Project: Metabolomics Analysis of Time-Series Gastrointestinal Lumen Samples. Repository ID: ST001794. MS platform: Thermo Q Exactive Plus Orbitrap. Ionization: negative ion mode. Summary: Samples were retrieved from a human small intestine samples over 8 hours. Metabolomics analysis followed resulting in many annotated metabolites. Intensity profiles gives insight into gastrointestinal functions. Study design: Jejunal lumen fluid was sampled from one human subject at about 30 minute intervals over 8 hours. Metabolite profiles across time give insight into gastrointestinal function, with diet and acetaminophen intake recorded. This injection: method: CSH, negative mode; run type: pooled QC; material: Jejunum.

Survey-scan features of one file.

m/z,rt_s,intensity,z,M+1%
212.0506,692,1.8e5,-,-
208.9337,692,1.5e5,-,-
391.2579,692,1.3e5,-,-
118.9680,692,2.0e5,-,-
212.0549,692,4.1e5,-,-
398.9854,692,2.8e5,-,-
508.9351,692,1.8e5,-,-
212.1027,692,1.0e5,-,-
141.0189,693,7.9e5,-,-
141.0230,693,3.0e5,-,-
140.9998,693,7.6e5,-,-
140.9856,693,4.0e5,-,-
482.3319,693,1.6e5,-,-
141.0090,694,3.3e5,-,-
418.9121,694,1.8e5,-,-
545.0142,694,1.5e5,-,-
396.9704,694,1.3e5,-,-
116.9709,694,5.2e5,-,-
316.9773,694,1.9e5,-,-
919.7078,694,1.3e5,-,-
141.0471,695,3.8e5,-,-
387.0616,695,2.9e5,-,-
176.9824,695,2.7e5,-,-
934.7262,695,2.1e5,-,-
143.9899,695,1.7e5,-,-
358.9452,695,3.8e5,-,-
427.0174,695,3.6e5,-,-
347.0102,695,1.9e5,-,-
157.0105,695,1.9e5,-,-
116.9270,695,1.7e5,-,-
320.9702,695,1.6e5,-,-
468.9683,695,1.3e5,-,-
469.0277,696,1.0e6,-,-
413.0019,696,3.9e5,-,-
440.9479,696,2.7e5,-,-
873.7025,696,1.6e5,-,-
135.0342,696,2.6e5,-,-
181.0080,696,2.2e5,-,-
482.9846,696,1.9e5,-,-
530.9983,696,1.7e5,-,-
455.0124,697,8.8e5,-,-
362.9808,697,3.3e5,-,-
388.0286,697,3.3e5,-,-
139.0055,698,4.3e5,-,-
537.0153,698,3.9e5,-,-
143.0197,698,3.6e5,-,-
456.0159,698,1.6e5,-,-
334.9496,698,1.6e5,-,-
116.9709,699,5.1e5,-,-
320.9701,699,1.4e5,-,-
305.0586,700,6.8e5,-,-
455.0491,700,1.5e5,-,-
348.9650,700,2.9e5,-,-
373.0458,700,2.2e5,-,-
297.1521,701,2.2e5,-,-
493.3598,701,1.3e5,-,-
374.0129,701,2.4e5,-,-
439.2826,701,1.8e5,-,-
483.3265,701,1.8e5,-,-
316.9835,702,2.3e5,-,-
495.0050,702,1.7e5,-,-
194.9874,702,1.7e5,-,-
706.5538,703,1.6e5,-,-
381.0081,703,8.1e5,-,-
212.0960,703,3.5e5,-,-
213.0193,703,1.5e5,-,-
213.1361,703,1.6e5,-,-
325.1833,704,4.7e5,-,-
522.9997,704,2.7e5,-,-
173.9562,704,2.3e5,-,-
266.9624,704,2.2e5,-,-
414.9975,704,1.3e5,-,-
209.0034,704,9.3e5,-,-
777.5912,704,3.3e5,-,-
430.9679,704,1.9e5,-,-
394.2618,704,1.8e5,-,-
208.9334,704,1.7e5,-,-
298.1291,705,7.3e5,-,-
577.4131,705,5.0e5,-,-
379.2672,705,4.0e5,-,-
141.0090,705,3.4e5,-,-
405.3028,705,3.4e5,-,-
820.6410,705,3.1e5,-,-
417.3209,705,2.6e5,-,-
300.1253,705,2.5e5,-,-
135.0344,705,2.4e5,-,-
363.2562,705,2.4e5,-,-
445.3527,705,2.3e5,-,-
199.1692,705,2.2e5,-,-
332.9946,705,2.1e5,-,-
1001.8036,705,2.1e5,-,-
417.3041,705,1.5e5,-,-
672.4145,705,1.5e5,-,-
941.7819,705,1.1e5,-,-
226.0533,705,1.9e5,-,-
292.1909,705,1.2e5,-,-
141.0219,706,3.6e5,-,-
290.1751,706,1.8e5,-,-
183.0318,706,1.8e5,-,-
212.0994,706,1.7e5,-,-
135.0344,706,2.6e5,-,-
166.0315,707,9.7e5,-,-
141.0451,707,4.5e5,-,-
240.1050,707,2.4e5,1,25
272.0952,707,1.9e5,-,-
358.9940,707,9.0e5,-,-
143.0197,707,5.1e5,-,-
465.3238,707,4.3e5,-,-
356.2798,707,3.5e5,-,-
383.1735,707,3.1e5,-,-
426.9810,707,2.8e5,-,-
262.9754,707,2.5e5,-,-
578.4157,707,2.5e5,-,-
209.0658,707,1.8e5,-,-
330.9627,707,1.5e5,-,-
346.0657,707,1.5e5,-,-
425.3375,707,1.3e5,-,-
276.9908,708,6.6e5,-,-
141.0517,708,5.4e5,-,-
269.0876,708,5.1e5,-,-
140.9844,708,4.8e5,-,-
344.9780,708,4.3e5,-,-
212.0551,708,4.1e5,-,-
352.2119,708,2.5e5,-,-
274.1804,708,2.4e5,-,-
136.9896,708,1.9e5,-,-
316.1032,708,5.6e5,-,-
304.2130,708,2.0e5,-,-
236.9759,708,1.6e5,-,-
143.0698,708,1.4e5,-,-
391.1408,708,1.2e5,-,-
140.9999,709,9.2e5,-,-
245.0672,709,2.8e5,-,-
341.1266,709,2.5e5,-,-
213.0204,709,1.7e5,-,-
186.0383,709,1.6e5,-,-
205.1586,710,3.6e5,-,-
225.1097,710,2.7e5,-,-
213.1338,710,1.7e5,-,-
240.9445,710,1.5e5,-,-
507.3734,710,8.9e5,1,31
256.0822,710,3.4e5,-,-
163.1114,710,2.5e5,-,-
159.1012,710,2.4e5,-,-
137.0260,710,2.4e5,-,-
212.9258,710,2.4e5,-,-
672.4143,710,2.0e5,-,-
332.2695,710,1.8e5,-,-
389.2898,710,1.7e5,-,-
619.4602,710,4.9e5,-,-
359.1521,710,3.1e5,-,-
391.2578,710,2.7e5,-,-
129.0542,710,1.8e5,-,-
403.3058,710,1.7e5,-,-
277.0274,710,1.1e5,-,-
492.3606,711,5.5e5,-,-
140.9846,711,4.0e5,-,-
211.2268,711,2.1e5,-,-
391.1463,711,2.1e5,-,-
533.4053,711,1.8e5,-,-
233.1539,711,1.6e5,-,-
316.9776,711,2.4e5,-,-
445.2203,711,2.3e5,-,-
412.9653,711,1.7e5,-,-
141.0474,712,3.8e5,-,-
427.0174,712,3.7e5,-,-
159.9742,712,2.4e5,-,-
115.9191,712,1.6e5,-,-
248.9961,712,1.6e5,-,-
278.9381,712,1.6e5,-,-
449.3113,712,7.5e5,1,32
481.3292,712,6.4e5,-,-
1001.8051,712,4.9e5,1,61
820.6409,712,4.5e5,-,-
469.2645,712,4.4e5,-,-
891.6768,712,4.1e5,-,-
777.5906,712,4.0e5,1,62
420.3218,712,3.2e5,-,-
1116.8934,712,3.0e5,-,-
551.0311,712,2.5e5,-,-
934.7266,712,2.4e5,-,-
843.8893,712,2.2e5,-,-
394.2619,712,2.0e5,-,-
262.0201,712,2.0e5,-,-
440.9480,712,2.0e5,-,-
466.3274,712,1.6e5,-,-
469.0647,712,1.6e5,-,-
409.2436,712,1.6e5,-,-
352.9773,712,1.4e5,-,-
805.6223,712,1.3e5,-,-
387.0616,713,3.0e5,-,-
483.3266,713,2.3e5,-,-
304.2073,713,1.8e5,-,-
220.0192,713,1.9e5,-,-
292.8905,713,1.4e5,-,-
535.3656,714,1.5e5,-,-
192.9573,714,2.0e5,-,-
116.9709,715,5.8e5,-,-
429.0129,715,1.7e5,-,-
426.9325,715,1.6e5,-,-
